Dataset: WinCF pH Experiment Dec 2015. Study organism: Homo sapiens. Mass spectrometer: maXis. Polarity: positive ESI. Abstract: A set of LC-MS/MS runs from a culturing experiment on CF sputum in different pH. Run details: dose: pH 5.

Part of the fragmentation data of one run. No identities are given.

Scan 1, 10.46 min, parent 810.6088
184.0728 : 999
808.5909 : 140
185.0744 : 131
740.5227 : 125
403.3027 : 120
119.0896 : 114
510.5541 : 104
753.5303 : 93
560.2638 : 92
751.5313 : 92
371.3640 : 88
482.5315 : 88
207.9984 : 85
190.1252 : 82
788.6423 : 82
339.2958 : 81
535.4319 : 79
143.0982 : 77
458.4164 : 74
808.8795 : 74
145.1147 : 71
471.2227 : 71
478.4527 : 71
522.5521 : 71
747.5775 : 71
807.5663 : 71
125.0907 : 70
471.3695 : 70
713.6785 : 70
752.5724 : 70
130.0911 : 67
146.9764 : 67
208.1332 : 67
465.2348 : 67
808.7042 : 67
450.3186 : 66

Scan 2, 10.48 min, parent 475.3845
435.3441 : 999
473.3898 : 918
269.9987 : 887
152.0706 : 785
261.1483 : 744
473.3127 : 744
473.4451 : 724
110.0983 : 673
270.3157 : 652
375.1642 : 652
209.1114 : 622
436.3669 : 581
286.9016 : 571
271.8704 : 560
193.1154 : 550
198.9884 : 550
273.1404 : 550
291.2279 : 530
340.1575 : 530
131.0808 : 520
166.0932 : 520
431.2805 : 520
443.4534 : 520
281.1725 : 510
200.0751 : 500
434.3327 : 500
368.7919 : 489
461.4323 : 489
266.1774 : 479
386.3201 : 479
415.3817 : 479
445.4442 : 479
139.1420 : 469
417.3986 : 469
206.1179 : 459
204.0965 : 449

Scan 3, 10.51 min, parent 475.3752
209.1106 : 999
223.1101 : 859
183.0986 : 801
277.2488 : 790
428.2956 : 790
163.1024 : 779
473.3869 : 779
162.9844 : 743
245.1917 : 732
435.3700 : 732
166.0928 : 720
416.3990 : 720
133.0635 : 709
165.0491 : 709
331.1390 : 685
343.2287 : 685
188.0952 : 674
155.0880 : 651
293.1573 : 651
136.0056 : 639
336.2667 : 639
473.3452 : 639
124.0845 : 616
140.1047 : 604
473.2896 : 604
473.3174 : 581
205.1880 : 569
388.3575 : 569
432.2584 : 569
287.1164 : 558
329.1920 : 534
402.2261 : 534
440.3598 : 534
273.0510 : 523
379.0662 : 500
432.2874 : 500

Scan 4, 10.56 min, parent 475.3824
415.3628 : 999
473.3965 : 987
143.0702 : 837
311.2032 : 787
106.0738 : 762
123.1137 : 762
217.1600 : 762
140.1017 : 712
309.1130 : 712
429.3227 : 712
431.3503 : 700
123.0939 : 687
251.1185 : 675
315.1927 : 675
151.0831 : 649
105.0302 : 637
377.3401 : 637
281.1638 : 624
343.2307 : 624
241.1914 : 612
429.2197 : 612
434.3419 : 612
461.3520 : 612
460.2894 : 599
214.1211 : 587
455.5419 : 587
301.1402 : 575
346.2759 : 562
347.2792 : 562
460.3619 : 562
178.1578 : 550
222.1095 : 550
255.2369 : 550
301.0712 : 550
434.4662 : 550
182.1869 : 537

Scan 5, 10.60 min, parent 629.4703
629.4724 : 999
373.2277 : 221
317.2034 : 189
569.4569 : 161
163.0881 : 152
313.2765 : 137
610.4351 : 135
311.2460 : 132
571.5176 : 132
135.1142 : 130
569.4996 : 128
195.0975 : 126
138.0951 : 124
181.0809 : 124
169.0698 : 122
334.2676 : 122
349.2554 : 122
147.1124 : 119
321.2469 : 117
464.3451 : 117
374.2340 : 115
511.5486 : 115
608.2514 : 115
156.1267 : 111
408.4007 : 109
485.4610 : 109
289.0931 : 106
204.0557 : 104
627.4461 : 104
123.1184 : 100
132.0950 : 100
314.2766 : 100
543.3954 : 98
612.5933 : 98
347.2912 : 96
351.2516 : 96

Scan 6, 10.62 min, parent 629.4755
629.4699 : 999
373.2197 : 166
627.4473 : 148
472.1551 : 141
325.2072 : 131
587.3812 : 131
168.1407 : 126
105.0672 : 121
374.2353 : 111
558.4952 : 107
149.1303 : 104
373.2591 : 104
377.2680 : 104
330.2348 : 101
447.3015 : 101
277.2285 : 99
317.2065 : 99
251.1698 : 97
262.1408 : 97
626.5825 : 97
119.0782 : 94
264.2726 : 94
414.2471 : 94
581.4700 : 94
255.2328 : 92
329.1483 : 92
350.3806 : 92
245.9951 : 90
147.1198 : 87
283.3289 : 87
290.2166 : 87
144.0592 : 85
209.0732 : 85
331.2181 : 85
337.1928 : 85
179.0803 : 84

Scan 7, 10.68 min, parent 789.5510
184.0703 : 999
789.5474 : 202
185.0759 : 96
286.3149 : 73
787.6022 : 58
787.6927 : 57
147.0981 : 47
481.2221 : 45
583.5765 : 44
132.0951 : 43
385.3970 : 43
406.3107 : 43
273.1755 : 42
334.1953 : 42
590.4689 : 42
526.3303 : 41
786.8048 : 41
164.0111 : 41
535.4729 : 41
674.6189 : 40
429.3201 : 39
511.5627 : 39
645.5994 : 39
339.2878 : 37
731.6596 : 37
124.0824 : 36
510.3180 : 36
110.0645 : 36
651.5329 : 35
729.4974 : 35
484.4502 : 34
787.5443 : 34
166.0823 : 33
184.1139 : 33
653.5286 : 33
512.5209 : 32

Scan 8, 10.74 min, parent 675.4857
675.4891 : 999
149.0202 : 279
616.4651 : 202
151.1541 : 190
615.4675 : 190
616.4994 : 190
617.5082 : 150
133.1005 : 142
202.0991 : 138
230.0860 : 135
336.1800 : 133
151.1087 : 129
287.3137 : 129
205.1970 : 119
286.1545 : 119
673.5562 : 115
134.0885 : 113
109.1037 : 111
184.1334 : 111
286.3193 : 111
310.3152 : 110
477.4199 : 110
557.4673 : 110
673.4901 : 110
278.2898 : 108
296.0139 : 108
545.3831 : 108
118.0894 : 106
292.2926 : 106
418.7846 : 106
353.2718 : 104
607.4749 : 104
617.1736 : 104
296.2978 : 102
489.5629 : 102
535.5116 : 102

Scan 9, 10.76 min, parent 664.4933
530.4206 : 999
396.3457 : 687
531.4181 : 324
119.0908 : 191
662.7526 : 180
264.2651 : 135
380.3428 : 129
512.4034 : 115
662.4550 : 97
294.1349 : 94
397.3488 : 92
314.3018 : 90
278.2890 : 89
204.1340 : 87
322.3083 : 84
324.3320 : 84
531.5382 : 84
662.8368 : 84
135.1306 : 83
336.3369 : 83
124.0859 : 80
135.0786 : 79
266.2781 : 76
276.1172 : 75
287.2713 : 73
299.2678 : 73
423.2623 : 73
133.0601 : 72
398.4671 : 72
207.1117 : 71
360.3492 : 71
368.3825 : 69
661.5005 : 69
353.1980 : 68
156.1345 : 67
323.3167 : 67

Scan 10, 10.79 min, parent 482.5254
482.5266 : 999
480.5192 : 476
254.2872 : 276
465.5266 : 239
255.2973 : 183
119.0887 : 157
149.0255 : 157
256.2684 : 151
354.3800 : 151
436.4952 : 149
179.1037 : 134
281.3039 : 134
358.1849 : 131
437.4669 : 129
240.2625 : 123
252.2572 : 123
282.3069 : 123
425.1768 : 123
258.2702 : 121
270.3236 : 121
464.4976 : 118
297.1485 : 116
122.0990 : 114
125.1269 : 114
226.2588 : 114
242.2826 : 114
408.3676 : 114
195.1193 : 112
287.0815 : 112
437.4832 : 112
226.2379 : 108
326.3186 : 108
462.4871 : 105
130.0827 : 103
241.2718 : 103
268.2814 : 103

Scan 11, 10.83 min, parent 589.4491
589.4500 : 999
531.4603 : 452
529.4352 : 421
587.4655 : 420
529.4216 : 319
532.4709 : 147
530.4205 : 141
530.4387 : 140
201.1568 : 126
215.0842 : 110
532.5087 : 109
377.2202 : 107
112.1181 : 100
124.0851 : 99
159.0751 : 95
350.3418 : 95
530.3721 : 93
545.3461 : 92
169.0994 : 90
133.0656 : 89
586.4688 : 89
306.2739 : 88
235.1255 : 82
274.2559 : 82
583.3542 : 82
303.1750 : 81
213.1178 : 79
307.2837 : 79
125.1350 : 78
550.6351 : 78
545.4493 : 76
177.1658 : 75
431.3929 : 75
283.2604 : 73
353.2166 : 72
584.1323 : 72

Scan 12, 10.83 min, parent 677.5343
675.4839 : 999
677.5335 : 755
292.3029 : 393
675.5872 : 226
616.4802 : 190
617.5001 : 174
675.7231 : 163
191.0879 : 150
291.1234 : 141
466.5219 : 141
519.4678 : 138
555.4745 : 134
369.2930 : 130
177.1102 : 127
157.1230 : 123
255.0298 : 114
275.2736 : 114
590.5449 : 114
149.0236 : 112
466.5591 : 112
312.2450 : 107
427.1711 : 107
293.3072 : 105
231.1220 : 103
308.3335 : 103
153.0506 : 101
368.3729 : 101
150.0211 : 100
282.2876 : 100
107.0640 : 98
167.0326 : 98
510.5545 : 98
560.5049 : 98
607.4273 : 98
280.2986 : 96
347.3306 : 96

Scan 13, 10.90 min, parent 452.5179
452.5189 : 999
450.4161 : 118
256.3019 : 72
241.0143 : 59
187.0449 : 57
184.1633 : 52
242.2875 : 49
315.1847 : 47
99.0497 : 44
429.8906 : 43
450.2699 : 43
168.0745 : 43
176.0639 : 42
215.2588 : 42
316.1737 : 41
90.9754 : 40
200.2018 : 40
214.2538 : 39
226.2396 : 39
257.3108 : 39
350.2334 : 38
97.0988 : 36
408.4230 : 36
152.1418 : 36
296.3323 : 36
295.3031 : 35
338.3599 : 35
146.0999 : 34
262.1485 : 34
336.3699 : 34
145.1212 : 33
228.2624 : 33
253.1440 : 33
265.2249 : 33
273.2326 : 33
284.3082 : 33

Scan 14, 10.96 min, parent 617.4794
617.4839 : 999
559.5037 : 408
557.4512 : 405
615.4782 : 356
333.0597 : 264
521.2331 : 253
576.4853 : 224
307.3455 : 218
498.4170 : 218
109.1014 : 212
134.0953 : 212
315.0360 : 187
132.1000 : 184
484.2722 : 181
137.1325 : 178
521.1989 : 178
96.0808 : 175
329.1674 : 175
168.1825 : 172
316.2651 : 172
555.4605 : 172
556.4437 : 172
558.4739 : 169
255.2831 : 166
441.3707 : 164
418.4670 : 161
450.2903 : 161
341.2984 : 158
522.2144 : 155
520.5873 : 152
523.2108 : 152
261.1480 : 149
317.1991 : 149
270.0834 : 146
289.2531 : 146
356.1545 : 146

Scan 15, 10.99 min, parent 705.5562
705.5625 : 999
703.5157 : 631
339.2873 : 276
703.5906 : 240
645.5080 : 214
340.2939 : 212
643.4963 : 194
184.0716 : 190
187.1582 : 152
265.2463 : 148
466.5156 : 138
255.2104 : 134
135.1236 : 128
389.3527 : 120
566.5483 : 120
364.2627 : 116
644.5042 : 116
533.5150 : 114
646.5587 : 112
605.5437 : 110
239.2327 : 108
355.0700 : 108
667.2438 : 108
208.0968 : 106
360.0470 : 106
664.5569 : 106
701.6278 : 106
102.0652 : 102
138.1396 : 102
198.0129 : 102
261.1569 : 102
598.1016 : 102
667.3170 : 100
334.2061 : 98
525.4640 : 98
216.9148 : 96

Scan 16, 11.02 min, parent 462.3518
462.3478 : 999
306.1240 : 369
460.3932 : 330
459.4294 : 308
105.0739 : 304
269.0753 : 300
460.4681 : 300
177.1656 : 295
349.3078 : 291
95.0852 : 287
281.0561 : 282
367.3773 : 278
137.1374 : 261
211.0996 : 261
285.8724 : 261
347.2265 : 261
125.1301 : 256
109.0953 : 252
141.1235 : 243
147.1157 : 243
251.1647 : 239
207.2012 : 235
266.9014 : 235
279.1729 : 235
193.1653 : 226
219.2144 : 217
438.9649 : 217
303.2058 : 204
202.1700 : 200
97.0988 : 191
403.3008 : 191
235.1161 : 187
242.2864 : 187
404.2995 : 187
171.0904 : 182
171.1424 : 182

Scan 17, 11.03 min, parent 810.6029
184.0716 : 999
810.6080 : 198
339.2829 : 152
125.0006 : 141
186.1352 : 107
186.0752 : 88
185.0739 : 87
284.1273 : 85
123.1151 : 83
399.2190 : 82
426.3985 : 77
132.1049 : 76
141.1637 : 72
555.5281 : 71
671.6100 : 71
752.5011 : 69
421.3275 : 68
648.5000 : 68
98.9845 : 67
338.1772 : 66
667.4589 : 64
672.6407 : 64
795.5988 : 64
501.4850 : 63
496.4803 : 62
806.7117 : 62
671.6461 : 61
749.6463 : 61
483.4948 : 59
749.5162 : 59
195.1708 : 58
740.5516 : 58
203.9093 : 57
297.2296 : 57
511.4990 : 57
667.5770 : 56

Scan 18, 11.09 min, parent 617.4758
617.4761 : 999
557.4718 : 379
559.5102 : 374
521.2220 : 270
497.4654 : 251
615.4988 : 240
558.4481 : 211
615.5519 : 211
560.4728 : 206
124.0816 : 198
219.2065 : 195
109.1026 : 187
166.1686 : 158
144.1134 : 155
237.2371 : 155
218.9240 : 152
281.2568 : 152
598.3079 : 150
239.1209 : 147
133.0856 : 144
209.0691 : 144
394.3604 : 144
497.9872 : 144
148.9816 : 139
237.1055 : 139
276.1592 : 139
343.1272 : 139
497.4173 : 139
499.4607 : 139
559.4498 : 139
614.6237 : 139
602.5215 : 136
614.4966 : 136
459.4576 : 134
570.5274 : 134
125.1334 : 131

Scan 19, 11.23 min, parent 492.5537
492.5539 : 999
490.5052 : 225
254.2846 : 206
268.2976 : 148
125.1288 : 115
282.3211 : 115
272.2890 : 101
136.1229 : 95
478.5360 : 95
133.0878 : 80
147.0950 : 80
97.1034 : 79
157.1014 : 76
488.2437 : 75
204.1435 : 74
242.2883 : 73
132.1022 : 70
244.2675 : 70
312.3241 : 70
238.2563 : 69
264.1788 : 69
170.1153 : 65
240.2728 : 65
242.2490 : 65
243.3021 : 65
464.5028 : 65
474.4832 : 65
238.1789 : 64
454.2133 : 64
170.0608 : 63
226.2621 : 63
276.2330 : 63
215.0883 : 62
447.2998 : 62
255.0725 : 61
289.1306 : 61

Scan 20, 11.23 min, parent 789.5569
184.0726 : 999
789.5594 : 560
279.0847 : 336
185.0793 : 174
786.5948 : 131
182.1253 : 110
174.1467 : 108
372.1083 : 102
124.0859 : 100
297.0938 : 100
510.5868 : 98
466.5371 : 97
154.0960 : 94
483.2882 : 94
266.0497 : 92
251.0904 : 87
547.8136 : 87
785.6990 : 86
182.0824 : 84
190.1393 : 84
380.8100 : 81
420.9469 : 81
505.4315 : 81
427.1529 : 79
785.5875 : 79
467.5240 : 77
532.3784 : 77
539.5996 : 77
787.6196 : 76
367.2159 : 74
158.9532 : 73
181.9805 : 73
663.4890 : 73
297.1529 : 69
433.3589 : 69
787.5569 : 69

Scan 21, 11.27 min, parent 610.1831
355.0658 : 999
356.0720 : 343
357.0640 : 311
239.0915 : 253
221.0823 : 250
299.0590 : 212
285.0046 : 207
149.0433 : 180
281.0526 : 167
400.9832 : 160
355.1313 : 114
147.0627 : 109
417.0387 : 108
266.9942 : 105
285.9958 : 101
607.5064 : 101
608.5057 : 98
223.0816 : 92
415.0347 : 92
240.0910 : 89
416.0313 : 88
167.0533 : 84
225.0422 : 81
222.0835 : 81
123.1209 : 75
311.3015 : 74
607.5580 : 73
300.0615 : 67
54.0228 : 66
282.3138 : 65
283.3204 : 65
327.9561 : 64
552.5762 : 64
402.9715 : 62
344.9787 : 60
521.5916 : 58

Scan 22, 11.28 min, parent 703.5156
703.5142 : 999
132.0976 : 253
265.2500 : 198
700.6891 : 188
645.5828 : 184
502.4899 : 167
281.2919 : 165
111.1120 : 150
124.1133 : 148
279.2718 : 145
287.1569 : 145
166.0826 : 143
302.1810 : 143
322.1685 : 143
417.3813 : 141
541.0682 : 141
163.0504 : 138
232.8923 : 138
647.5262 : 138
223.2349 : 136
299.0857 : 136
139.1088 : 129
167.0883 : 129
253.1337 : 129
325.3548 : 129
466.5398 : 129
130.1672 : 126
539.5849 : 126
95.0856 : 124
261.1026 : 124
331.0776 : 124
473.3229 : 124
585.5095 : 124
440.1555 : 122
150.0618 : 119
254.1151 : 119

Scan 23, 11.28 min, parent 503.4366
501.4789 : 999
501.5218 : 798
458.3489 : 542
154.0920 : 534
501.3631 : 534
124.0842 : 503
500.4987 : 480
154.1241 : 472
335.2177 : 457
236.1314 : 449
501.2251 : 441
148.0885 : 434
373.3250 : 426
435.2644 : 426
109.1012 : 418
242.2806 : 418
352.3189 : 418
437.2159 : 418
501.4159 : 418
99.1167 : 410
176.0607 : 403
324.7921 : 403
444.4157 : 403
135.0429 : 372
253.1558 : 372
354.1908 : 372
163.1037 : 364
232.8893 : 349
283.1186 : 349
289.2561 : 341
293.2901 : 341
445.3130 : 333
412.2877 : 325
443.4188 : 325
161.1294 : 318
206.8973 : 318

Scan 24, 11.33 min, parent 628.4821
560.4940 : 999
561.4946 : 572
313.2707 : 164
571.4470 : 155
572.4556 : 142
510.5506 : 141
562.4988 : 129
625.4764 : 129
308.2384 : 119
135.1248 : 118
571.4796 : 116
377.2071 : 113
569.4657 : 113
510.5683 : 105
178.1677 : 102
417.0240 : 102
226.2487 : 99
212.1553 : 98
325.1508 : 96
255.0515 : 94
355.2931 : 93
404.3502 : 93
570.4731 : 90
265.2636 : 88
124.0855 : 87
495.4202 : 87
299.1378 : 85
376.0959 : 85
137.0868 : 84
249.1398 : 84
318.3189 : 84
569.4549 : 82
164.1396 : 81
311.2613 : 81
521.5856 : 81
565.5552 : 81

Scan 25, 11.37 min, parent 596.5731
493.5646 : 999
517.4416 : 897
510.5534 : 824
492.5389 : 744
593.5039 : 605
286.3137 : 576
282.3181 : 547
594.4680 : 547
254.2852 : 525
109.1035 : 481
210.1387 : 474
461.4622 : 474
557.4597 : 474
125.0011 : 460
258.2937 : 452
179.1023 : 430
240.2740 : 423
380.0897 : 423
133.0936 : 416
263.1180 : 408
375.4107 : 401
593.6201 : 401
136.0732 : 394
252.2779 : 387
312.2935 : 387
494.5577 : 387
521.2865 : 387
532.4881 : 387
118.0873 : 379
123.1146 : 379
321.2913 : 379
139.1431 : 372
267.1220 : 372
271.2709 : 372
358.2213 : 372
241.2673 : 365

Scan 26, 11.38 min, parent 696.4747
560.4995 : 999
561.5024 : 847
562.5146 : 372
253.0684 : 342
162.9975 : 256
309.1187 : 237
342.3463 : 225
121.0500 : 197
652.5963 : 195
175.0944 : 169
675.6494 : 166
181.1032 : 161
310.1402 : 157
95.0917 : 154
161.0844 : 154
437.3209 : 154
124.0959 : 150
133.1074 : 145
284.9150 : 142
132.1047 : 140
191.0607 : 140
163.0914 : 138
209.0762 : 135
158.9545 : 133
241.1808 : 133
329.3192 : 133
590.5436 : 133
163.0635 : 130
693.5838 : 130
270.3222 : 126
327.1617 : 123
117.0655 : 121
216.9215 : 121
254.0762 : 121
557.4597 : 121
258.2745 : 119

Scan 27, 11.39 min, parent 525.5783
525.5783 : 999
282.3117 : 302
268.2962 : 291
523.5889 : 286
506.5497 : 251
255.2946 : 199
254.2855 : 187
522.5948 : 163
283.3204 : 158
238.2435 : 113
270.3139 : 98
286.3070 : 98
507.5603 : 98
272.2979 : 97
269.3040 : 90
466.5337 : 85
140.1476 : 79
523.5563 : 78
265.2642 : 74
235.2473 : 70
366.4179 : 70
463.3653 : 69
189.0760 : 67
266.2823 : 67
227.2546 : 65
247.2046 : 65
99.0933 : 64
168.1726 : 63
284.2950 : 63
455.4866 : 63
203.0813 : 62
226.2458 : 62
271.3184 : 62
282.2507 : 62
391.2046 : 60
241.2769 : 59

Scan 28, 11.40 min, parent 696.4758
560.4938 : 999
561.5047 : 338
253.0670 : 230
181.0553 : 222
466.5290 : 200
562.5116 : 194
273.2164 : 177
231.0856 : 165
114.0951 : 141
124.0518 : 141
104.0677 : 139
160.0493 : 139
160.1097 : 135
207.0666 : 135
644.3912 : 130
159.9739 : 126
264.2628 : 124
268.3000 : 124
293.3015 : 124
236.0530 : 118
327.1479 : 118
285.1001 : 114
561.5823 : 114
237.1171 : 112
357.2856 : 112
167.0710 : 110
281.1396 : 110
209.0770 : 106
263.2733 : 104
294.0953 : 104
130.0997 : 102
395.2887 : 102
560.7604 : 102
580.4526 : 100
606.5454 : 100
693.7053 : 100

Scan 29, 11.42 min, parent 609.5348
609.5320 : 999
283.2687 : 395
607.5692 : 209
284.2979 : 197
282.3104 : 149
520.5081 : 149
264.2692 : 143
246.2367 : 137
241.0824 : 131
283.0428 : 127
284.2616 : 127
566.9396 : 127
577.7259 : 127
125.0813 : 123
262.0490 : 123
265.0277 : 121
415.0307 : 121
296.3600 : 119
584.1129 : 119
166.0576 : 117
123.1126 : 115
285.2925 : 115
369.1744 : 115
183.1424 : 113
239.0895 : 113
243.2542 : 113
283.3339 : 111
496.5383 : 111
607.4488 : 111
355.0727 : 110
279.2628 : 107
355.3905 : 107
511.5472 : 107
335.2591 : 106
510.5493 : 104
549.5984 : 104

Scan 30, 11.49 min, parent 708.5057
663.4378 : 999
607.3843 : 822
705.5563 : 692
551.3276 : 618
608.3979 : 512
664.4540 : 500
706.5638 : 353
552.3335 : 351
687.4744 : 305
495.2575 : 282
609.3813 : 271
665.4438 : 261
639.4731 : 238
311.2343 : 205
609.4337 : 197
195.0801 : 195
646.5233 : 195
301.2019 : 192
119.0842 : 187
553.3439 : 174
607.4894 : 169
467.5508 : 161
254.0375 : 159
667.2545 : 159
662.4748 : 154
142.1205 : 151
439.2023 : 149
705.4641 : 149
497.2820 : 146
706.6859 : 146
161.0780 : 143
523.3492 : 143
295.1842 : 141
566.5267 : 141
612.4138 : 136
667.9661 : 136

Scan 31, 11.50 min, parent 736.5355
184.0690 : 999
733.5738 : 255
734.5651 : 227
185.0722 : 212
607.3848 : 161
551.3231 : 153
663.4706 : 153
612.5073 : 147
664.4374 : 125
695.5267 : 125
560.4946 : 123
674.5226 : 121
255.2303 : 120
539.2352 : 116
489.4884 : 108
490.5093 : 108
672.5605 : 108
383.1505 : 104
186.0711 : 98
733.8408 : 96
608.3870 : 94
663.4307 : 94
673.5865 : 94
124.0461 : 92
545.5178 : 92
609.4165 : 90
552.3271 : 84
534.4219 : 82
562.5308 : 82
614.5458 : 80
732.5792 : 80
734.7781 : 80
186.1036 : 78
496.3515 : 78
505.4590 : 78
437.2007 : 76

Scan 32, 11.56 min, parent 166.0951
124.0853 : 999
125.0832 : 218
107.0584 : 139
103.0507 : 124
120.0824 : 122
103.0717 : 106
121.0931 : 96
104.0528 : 73
107.0837 : 73
152.0820 : 73
123.0761 : 71
126.0906 : 71
121.0712 : 68
125.0604 : 50

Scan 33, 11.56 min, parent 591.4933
591.4907 : 999
531.4684 : 348
308.2853 : 324
306.2838 : 299
309.2907 : 264
589.4460 : 249
589.4889 : 249
529.4174 : 241
190.0902 : 174
545.2921 : 172
264.2699 : 157
167.0853 : 155
532.4866 : 155
195.0918 : 140
482.5436 : 138
226.0858 : 135
550.6857 : 131
307.9404 : 129
253.1519 : 125
267.0979 : 125
588.5423 : 122
228.2340 : 120
347.3577 : 120
471.4566 : 118
279.2675 : 114
543.4673 : 112
589.6567 : 112
219.0600 : 110
490.5242 : 110
281.2910 : 107
322.2666 : 107
324.3146 : 107
385.2755 : 105
431.0925 : 105
283.2482 : 103
323.2844 : 103

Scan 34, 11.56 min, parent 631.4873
631.4935 : 999
571.4534 : 661
561.4986 : 421
572.4677 : 314
560.4886 : 245
510.5525 : 207
571.4866 : 197
629.5234 : 197
574.4650 : 193
226.1844 : 169
293.1667 : 164
574.5136 : 164
251.1569 : 159
456.4216 : 159
307.3058 : 157
198.1189 : 152
236.0697 : 152
515.4857 : 150
281.2410 : 147
267.9628 : 143
429.4389 : 143
586.4894 : 143
256.9554 : 138
263.2617 : 138
405.2928 : 136
604.6822 : 136
344.1491 : 133
628.5587 : 133
355.0358 : 131
334.3474 : 126
629.4774 : 126
94.0627 : 124
293.2212 : 124
563.4949 : 124
125.1360 : 121
177.1089 : 121

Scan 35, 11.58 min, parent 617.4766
557.4777 : 999
559.4907 : 682
560.4982 : 599
573.4971 : 461
558.4720 : 384
557.4479 : 272
615.4045 : 247
106.0415 : 231
499.2815 : 211
614.3272 : 205
403.4467 : 202
360.0056 : 195
268.2693 : 192
560.5692 : 189
111.1156 : 186
169.1864 : 183
337.1090 : 183
124.0866 : 179
386.2796 : 179
193.1561 : 176
208.1026 : 176
166.1105 : 173
614.5618 : 173
259.1433 : 170
499.5392 : 170
227.1910 : 166
305.1703 : 163
547.7422 : 163
277.2849 : 160
312.2814 : 160
311.2904 : 157
483.2085 : 157
501.4961 : 157
527.4026 : 154
332.3191 : 151
499.4325 : 147

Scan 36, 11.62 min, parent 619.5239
619.5310 : 999
617.4863 : 631
559.5077 : 185
560.5137 : 169
557.4564 : 139
557.5032 : 139
561.5164 : 106
264.2710 : 98
211.1400 : 88
581.9283 : 74
309.1400 : 73
329.3050 : 68
412.2325 : 66
221.2204 : 65
283.0727 : 65
258.2715 : 64
603.6110 : 64
616.5851 : 64
575.5677 : 63
336.1840 : 62
497.4952 : 60
488.5391 : 59
558.4726 : 59
563.3758 : 59
254.2911 : 58
521.4731 : 58
556.4656 : 58
162.9900 : 57
223.2119 : 57
314.1691 : 57
207.2097 : 56
147.0771 : 55
282.2819 : 55
498.4799 : 55
510.5726 : 55
95.0859 : 54

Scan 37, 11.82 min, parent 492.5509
492.5497 : 999
478.5322 : 372
124.0847 : 229
490.5330 : 193
242.2809 : 182
286.3123 : 180
244.1720 : 152
490.3832 : 152
256.2494 : 150
238.2779 : 146
268.3007 : 146
284.2925 : 142
352.0357 : 142
226.2481 : 138
189.1629 : 135
215.2496 : 131
282.3097 : 131
472.3161 : 131
162.0444 : 129
370.3507 : 129
166.1058 : 127
270.3142 : 127
205.0288 : 125
158.9567 : 123
490.4955 : 123
446.3628 : 116
324.3698 : 114
433.2432 : 112
268.2924 : 110
409.3668 : 108
445.6575 : 108
490.3104 : 108
109.0992 : 106
177.0911 : 106
213.7793 : 104
489.3512 : 104

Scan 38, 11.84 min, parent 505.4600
490.5460 : 999
256.2604 : 621
492.5592 : 599
284.2935 : 585
231.2314 : 464
97.1042 : 457
123.1196 : 428
437.2564 : 428
165.1116 : 421
162.9983 : 414
458.3607 : 414
136.0692 : 400
258.2758 : 400
270.3282 : 400
139.0770 : 393
242.2818 : 393
295.1882 : 393
348.2584 : 393
445.2449 : 378
95.0844 : 371
209.1898 : 371
491.5556 : 371
228.2754 : 364
263.1999 : 364
176.0672 : 357
240.1827 : 357
266.2922 : 357
124.0899 : 350
407.2323 : 350
149.1001 : 343
177.1636 : 343
253.1134 : 343
269.2557 : 343
443.3969 : 335
503.3130 : 335
503.5404 : 328

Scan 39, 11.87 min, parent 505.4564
503.4386 : 999
256.2591 : 542
268.2631 : 476
284.2965 : 467
191.0740 : 339
505.4603 : 330
97.0962 : 325
286.3145 : 320
450.4475 : 320
183.1370 : 306
469.9098 : 306
270.2736 : 292
109.0975 : 288
242.2915 : 288
415.3912 : 288
499.3462 : 288
240.2621 : 283
310.0042 : 278
259.1382 : 273
310.3333 : 273
371.2207 : 273
209.1230 : 254
280.3010 : 254
490.1621 : 254
268.3130 : 250
191.0246 : 245
214.2540 : 245
301.1326 : 245
458.3975 : 240
270.3236 : 231
322.3697 : 231
340.2937 : 226
354.1735 : 226
107.0845 : 221
123.1094 : 221
366.3114 : 221

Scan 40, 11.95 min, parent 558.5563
558.5573 : 999
556.5814 : 326
556.5336 : 246
132.1022 : 229
111.0890 : 140
555.5663 : 140
124.0824 : 126
306.2762 : 125
498.4520 : 125
367.1934 : 119
157.0974 : 112
493.3477 : 112
205.1198 : 110
296.2973 : 110
202.9843 : 106
407.2216 : 104
515.4213 : 104
150.0960 : 102
285.3173 : 102
516.4086 : 102
216.9181 : 100
312.2965 : 100
513.4013 : 100
158.9717 : 99
315.2862 : 99
219.0902 : 95
429.2880 : 93
283.3195 : 91
293.1269 : 91
301.1384 : 91
501.4746 : 91
183.0583 : 89
223.1697 : 89
303.2968 : 87
120.0784 : 86
249.1423 : 86
